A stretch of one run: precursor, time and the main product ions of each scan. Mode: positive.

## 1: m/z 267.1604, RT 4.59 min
strong (>30%): 109.098 167.147 191.177 227.059 245.049 249.138 261.110
medium (5-30%): 205.125 251.198

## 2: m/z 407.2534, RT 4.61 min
strong (>30%): 139.054 407.254
medium (5-30%): 117.094 140.056 161.134 165.812 201.100 224.086 263.328 355.062 361.044 365.218 366.205 368.163 405.215

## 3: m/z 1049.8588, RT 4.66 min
strong (>30%): 365.276 707.563
medium (5-30%): 240.229 262.214 307.268 366.278 708.566 709.591
weak (<5%): 263.214 299.303 308.277 343.300 367.278 367.301 381.244 533.900 1049.846

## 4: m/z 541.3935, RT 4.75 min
strong (>30%): 117.091 175.135 233.174 541.386
medium (5-30%): 135.112 139.101 157.103 163.145 165.093 180.113 189.097 193.098 215.165 234.175 238.194 251.183 291.221 293.180 311.212 453.960 455.332 507.380

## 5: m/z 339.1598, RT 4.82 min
strong (>30%): 339.158
medium (5-30%): 151.099 161.139 169.098 179.166 197.132 221.123 296.201 303.200 322.241 337.104 337.195
weak (<5%): 265.261 270.140 297.107 320.199 320.226 322.212

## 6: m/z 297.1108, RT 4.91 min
strong (>30%): 79.051 149.057 165.127 179.107 179.144 181.121 189.110 193.120 215.180 233.221 238.221 253.117 255.238 257.259 261.075 261.143 261.216 262.249 277.248 279.190 280.194
medium (5-30%): 145.055

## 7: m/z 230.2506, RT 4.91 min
strong (>30%): 230.250
medium (5-30%): 103.071 157.015 211.166
weak (<5%): 98.087

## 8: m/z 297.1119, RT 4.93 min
strong (>30%): 297.112
medium (5-30%): 107.084 173.116 193.166 201.157 257.245 264.244 274.147 275.256 276.955 280.171

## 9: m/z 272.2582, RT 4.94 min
strong (>30%): 99.045 185.128 213.095 224.239 230.237 253.144

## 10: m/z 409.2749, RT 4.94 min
strong (>30%): 171.138
medium (5-30%): 95.086 112.083 131.084 138.097 161.088 167.035 167.105 172.147 173.149 179.104 237.150 276.201 283.174 292.156 311.158 319.194 321.196 376.247 389.248 391.251 407.255

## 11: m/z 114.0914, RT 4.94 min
strong (>30%): 114.093
medium (5-30%): 114.205 114.242

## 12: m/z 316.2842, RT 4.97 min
strong (>30%): 125.129 278.251 280.261 281.266 298.272
medium (5-30%): 86.057 95.048 95.083 147.010 149.057 213.053 213.101 214.216 243.137 248.231 249.237 256.159 260.238 263.230 274.096 299.224 299.273

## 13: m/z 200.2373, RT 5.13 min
strong (>30%): 200.239
medium (5-30%): 155.113 173.111 182.165

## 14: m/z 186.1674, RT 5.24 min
strong (>30%): 128.108 184.167 186.168
medium (5-30%): 89.059 114.087 128.090 129.105 130.110 142.126 143.130 154.120 156.127 168.143 170.151 182.155
weak (<5%): 171.993

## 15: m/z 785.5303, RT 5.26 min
strong (>30%): 268.262 371.326
medium (5-30%): 269.266 372.334
weak (<5%): 179.065 211.205 253.253 263.131 271.273 277.137 283.126 339.196 373.361 399.211 407.213 413.219 416.250 783.405

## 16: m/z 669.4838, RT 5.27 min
strong (>30%): 393.310
medium (5-30%): 189.108 207.097 268.263 290.244 305.207 312.220 319.141 330.297 335.304 343.024 345.213 351.157 371.330 381.208 392.223 394.306 489.348 496.290 571.346 591.322 667.262

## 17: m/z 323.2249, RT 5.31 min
strong (>30%): 85.101 97.102 98.103 111.113 176.079 179.073 193.091 207.103 209.197 222.123 249.149
medium (5-30%): 83.089 95.088 109.068 113.060 125.094 139.106 157.068 183.064 217.124 221.121 321.197

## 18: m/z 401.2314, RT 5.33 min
strong (>30%): 107.071 187.027 261.242 305.269 379.174
medium (5-30%): 89.058 124.988 151.993 169.128 173.129 205.037 262.253 273.099 286.159 322.296 341.201 343.094 344.197 351.148 385.231 385.301 399.159

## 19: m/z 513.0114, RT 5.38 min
strong (>30%): 206.983
medium (5-30%): 98.984 282.988 358.997 360.997 435.006 437.004 511.014 513.011
weak (<5%): 109.005 125.099 178.958 207.985 208.983 247.016 284.985 359.999 362.989 371.275 436.011 439.009

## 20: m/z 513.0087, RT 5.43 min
strong (>30%): 206.982 282.993 358.999 437.004 511.019 513.013
medium (5-30%): 153.121 155.071 178.955 188.976 194.094 201.162 215.179 226.005 284.998 316.278 360.987 361.990 371.290 407.204 434.999 435.036

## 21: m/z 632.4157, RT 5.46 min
strong (>30%): 318.301 319.302
medium (5-30%): 243.195 282.275 300.290 321.158 629.247
weak (<5%): 89.056 101.060 106.054 133.079 230.137 249.108 301.299 305.268 320.307 333.147 337.094 437.266 610.321 614.386 630.252

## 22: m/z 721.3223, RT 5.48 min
strong (>30%): 313.320 327.254 328.255 407.204
medium (5-30%): 153.085 169.089 193.126 242.150 263.085 268.269 287.145 298.165 314.328 315.328 318.307 337.098 343.232 351.223 424.180 429.189 446.991 641.362

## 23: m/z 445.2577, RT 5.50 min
strong (>30%): 305.266 306.274
medium (5-30%): 89.060 117.095 132.106 151.096 152.098 195.120 221.150 229.173 241.153 251.232 296.293 316.133 374.167 385.226 392.187 410.187 429.251 443.193 443.284 445.252

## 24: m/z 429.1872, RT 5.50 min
strong (>30%): 195.126 429.192
medium (5-30%): 201.097 277.222 312.107 324.335
weak (<5%): 93.068 133.080 139.122 177.116 191.105 199.135 201.162 285.302 347.150 349.277 350.236 350.312 394.312 406.190 417.256 427.315

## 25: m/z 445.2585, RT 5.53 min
strong (>30%): 305.270
medium (5-30%): 151.096 195.126 306.273 349.292
weak (<5%): 154.094 159.116 177.121 179.105 187.105 199.213 213.149 223.173 225.185 258.154 351.144 363.312 366.315 371.164 386.224 408.297 443.302

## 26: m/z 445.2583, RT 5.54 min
strong (>30%): 305.269 306.274 349.293
medium (5-30%): 151.098 177.112 195.122 350.297 366.317
weak (<5%): 89.061 152.107 174.094 201.154 212.069 218.228 243.112 305.202 307.273 363.307 367.190 401.316 428.348 443.235

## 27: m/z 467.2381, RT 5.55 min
strong (>30%): 327.249 407.207
medium (5-30%): 117.089 178.077 328.253 329.255 387.245 408.204 409.211 423.173 424.174 441.176
weak (<5%): 84.048 97.103 124.079 125.099 294.218 305.262 385.300 386.307 417.276 425.169

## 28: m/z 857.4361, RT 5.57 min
strong (>30%): 371.278 372.275 473.216
medium (5-30%): 105.071 109.065 182.086 350.301 359.254 428.277 429.204 429.268 430.272 441.272 451.238 453.222 474.208 475.199 475.224 489.288 777.471 778.495 808.997

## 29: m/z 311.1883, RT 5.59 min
strong (>30%): 85.098 268.263
medium (5-30%): 91.054 113.130 124.121 169.207 170.198 171.009 191.144 195.119 195.140 203.123 217.109 269.117 272.263 293.212 294.272 295.186

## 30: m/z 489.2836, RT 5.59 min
strong (>30%): 349.295
medium (5-30%): 133.087 177.116 195.122 350.300 393.324 410.347
weak (<5%): 85.100 175.084 196.130 197.136 239.114 239.159 257.052 275.080 287.254 288.162 331.234 411.210 444.145 461.118 489.284

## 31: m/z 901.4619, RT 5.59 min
strong (>30%): 371.276
medium (5-30%): 372.280 473.214 474.216 821.499 822.501
weak (<5%): 373.277 451.232 823.504

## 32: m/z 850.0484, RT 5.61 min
strong (>30%): 807.997
medium (5-30%): 319.929 543.963 675.988 809.009 810.016 850.048
weak (<5%): 207.111 236.957 245.933 248.922 299.931 337.938 388.980 415.296 429.953 431.944 451.950 544.944 563.969 583.965 655.973

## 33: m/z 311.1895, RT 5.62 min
strong (>30%): 163.151 268.263 293.216
medium (5-30%): 93.068 117.057 149.063 153.091 161.012 163.108 181.118 193.194 199.148 207.120 224.110 255.129 271.140 271.250 275.207 277.213 281.902 291.191 294.210

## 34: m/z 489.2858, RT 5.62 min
strong (>30%): 349.293 393.320 410.347
medium (5-30%): 89.063 133.087 151.098 177.115 195.123 239.149 245.149 257.160 286.133 350.295 394.320 395.321 411.355
weak (<5%): 134.090 165.090 196.128 243.236 419.171 445.152

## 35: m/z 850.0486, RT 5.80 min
strong (>30%): 808.001 850.044
medium (5-30%): 451.956 543.962 675.986 809.003
weak (<5%): 258.287 299.924 319.926 339.949 348.979 385.291 386.296 431.958 563.975 583.968 655.977 677.970 695.985 767.515 768.533 810.015

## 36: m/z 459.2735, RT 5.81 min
strong (>30%): 363.308 380.343
medium (5-30%): 95.082 125.062 127.078 131.067 133.087 167.105 178.098 181.022 181.109 191.072 195.125 257.240 319.284 327.198 364.318 365.288 371.163 404.247 411.190 412.276

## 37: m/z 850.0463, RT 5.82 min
strong (>30%): 808.002 850.049
medium (5-30%): 543.967 655.978 675.981 809.006
weak (<5%): 245.935 249.904 258.278 259.179 296.296 299.931 385.293 399.352 431.945 449.955 563.974 583.983 635.970 676.987 695.006 809.989

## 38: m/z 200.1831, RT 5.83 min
strong (>30%): 114.088 126.091 128.107 154.122 181.157
medium (5-30%): 85.094 115.109 142.118 163.140 170.160 182.133 187.107

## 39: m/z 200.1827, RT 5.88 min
strong (>30%): 163.134

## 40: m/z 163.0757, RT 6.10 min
strong (>30%): 105.034 163.077
weak (<5%): 93.067 106.039 121.959

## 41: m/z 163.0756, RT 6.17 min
strong (>30%): 163.077
medium (5-30%): 105.033
weak (<5%): 106.037

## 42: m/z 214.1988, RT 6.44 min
strong (>30%): 128.109
medium (5-30%): 97.063 112.992 114.093 129.107 135.114 140.112 142.129 143.126 156.136 157.153 168.139 170.157 182.158 196.169 197.154 198.189 199.190 209.059 210.189
weak (<5%): 126.092

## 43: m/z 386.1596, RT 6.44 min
strong (>30%): 91.054 386.165
medium (5-30%): 148.057 190.961 193.097 193.157 195.103 196.118 227.125 237.135 253.250 271.221 298.333 305.107 327.207 342.299 345.141 346.138
weak (<5%): 150.027 230.208 254.742 299.127

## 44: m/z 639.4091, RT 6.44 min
strong (>30%): 337.239 639.416
medium (5-30%): 181.092 185.138 221.139 283.262 304.148 325.237 329.188 333.205 338.243 345.279 351.243 391.189 451.326 553.298 554.290 621.500 636.430 637.332 637.388
weak (<5%): 203.172

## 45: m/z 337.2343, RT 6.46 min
strong (>30%): 337.233
medium (5-30%): 235.172 319.286
weak (<5%): 81.069 180.176 240.121 249.112 261.225 277.231 283.105 321.290 335.257

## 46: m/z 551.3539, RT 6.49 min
strong (>30%): 551.355
medium (5-30%): 97.059 106.053 125.092 145.100 175.090 177.114 178.114 181.054 186.082 223.062 231.168 249.181 315.289 337.850 425.204 435.171 456.363 467.233 548.261
weak (<5%): 508.982 549.365

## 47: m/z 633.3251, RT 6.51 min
strong (>30%): 633.326
medium (5-30%): 133.087 513.374 553.434
weak (<5%): 173.123 177.121 183.105 195.060 201.128 203.174 237.214 283.120 288.152 331.221 335.262 371.235 399.310 401.276 513.320 514.380 554.433 631.430

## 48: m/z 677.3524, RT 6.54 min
strong (>30%): 325.270 677.353
medium (5-30%): 111.079 117.093 122.063 133.087 159.114 190.152 203.130 221.141 259.166 293.204 325.233 326.238 347.247 403.286 415.310 427.325 513.378 597.462 598.459 675.367

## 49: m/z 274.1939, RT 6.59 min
strong (>30%): 274.194
weak (<5%): 95.087 129.053 135.121 163.073 179.174 182.884 183.175 200.198 211.205 217.196 255.212

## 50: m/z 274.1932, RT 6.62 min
strong (>30%): 274.191
weak (<5%): 96.088 165.163 183.181 189.158 191.177 192.179 209.224 255.232

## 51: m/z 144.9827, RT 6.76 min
strong (>30%): 121.967 144.981
medium (5-30%): 103.955
weak (<5%): 132.959

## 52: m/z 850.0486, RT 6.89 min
strong (>30%): 808.006 850.045
medium (5-30%): 319.928 457.356 523.963 544.979 559.286 560.290 563.967 655.976 656.988 675.975 809.007 810.011 847.519
weak (<5%): 239.145 256.233 486.375 532.335 543.971 587.473 697.457

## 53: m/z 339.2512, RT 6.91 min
strong (>30%): 339.249
medium (5-30%): 107.089 127.044 143.085 157.094 235.211 239.229 256.122 337.272
weak (<5%): 199.110 335.706

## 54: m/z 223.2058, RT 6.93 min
strong (>30%): 149.130 223.203
medium (5-30%): 95.085 109.102 122.108 135.119 149.020 206.194 207.035 217.076

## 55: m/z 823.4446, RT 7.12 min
strong (>30%): 823.444
medium (5-30%): 187.119 192.138 219.138 233.960 267.124 276.203 280.160 314.198 324.338 389.249 421.237 485.253 529.266 567.368 568.434 703.436 703.502 704.514 743.563 757.585 821.506

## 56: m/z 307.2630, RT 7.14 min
strong (>30%): 95.085 97.099 109.097 123.043 133.088 135.120 153.119 175.147 177.122 187.147 207.177 233.232 241.214 243.208 249.185 261.220 261.240 271.150 277.215 305.212
medium (5-30%): 233.194

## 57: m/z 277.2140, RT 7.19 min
strong (>30%): 166.085 277.212
medium (5-30%): 83.087 95.083 96.084 120.042 138.062 195.138 238.132
weak (<5%): 166.158 237.057 275.263

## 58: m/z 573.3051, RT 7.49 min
strong (>30%): 493.410 494.413 573.306
medium (5-30%): 89.060 133.086 177.113 283.173 299.296 453.350
weak (<5%): 111.118 117.091 119.085 134.091 141.166 179.098 213.046 449.393 495.361 495.425 570.509 571.380 571.434

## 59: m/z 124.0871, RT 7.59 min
strong (>30%): 123.964 124.088
medium (5-30%): 123.092

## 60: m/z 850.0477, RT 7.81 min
strong (>30%): 808.005 850.050
medium (5-30%): 245.938 675.989 808.999 810.010 848.547
weak (<5%): 240.955 250.187 284.121 297.249 319.937 359.952 367.171 403.274 431.959 439.355 452.959 543.936 563.963 564.974 847.562

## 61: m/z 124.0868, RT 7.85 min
strong (>30%): 124.087
weak (<5%): 103.000

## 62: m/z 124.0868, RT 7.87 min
strong (>30%): 124.088
weak (<5%): 82.070

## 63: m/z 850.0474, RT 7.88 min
strong (>30%): 807.997
medium (5-30%): 220.077 245.940 247.935 348.976 515.309 543.299 543.966 563.956 675.968 809.009 847.530 850.042
weak (<5%): 190.161 317.217 356.940 367.945 473.294 519.258 523.950 548.356 847.619

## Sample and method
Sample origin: Homo sapiens
Acquired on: maXis
Preparation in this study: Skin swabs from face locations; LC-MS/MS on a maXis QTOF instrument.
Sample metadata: treatment: Colgate facial cleanser; time: day 14, 0 hours after use; material: facial skin swab
Data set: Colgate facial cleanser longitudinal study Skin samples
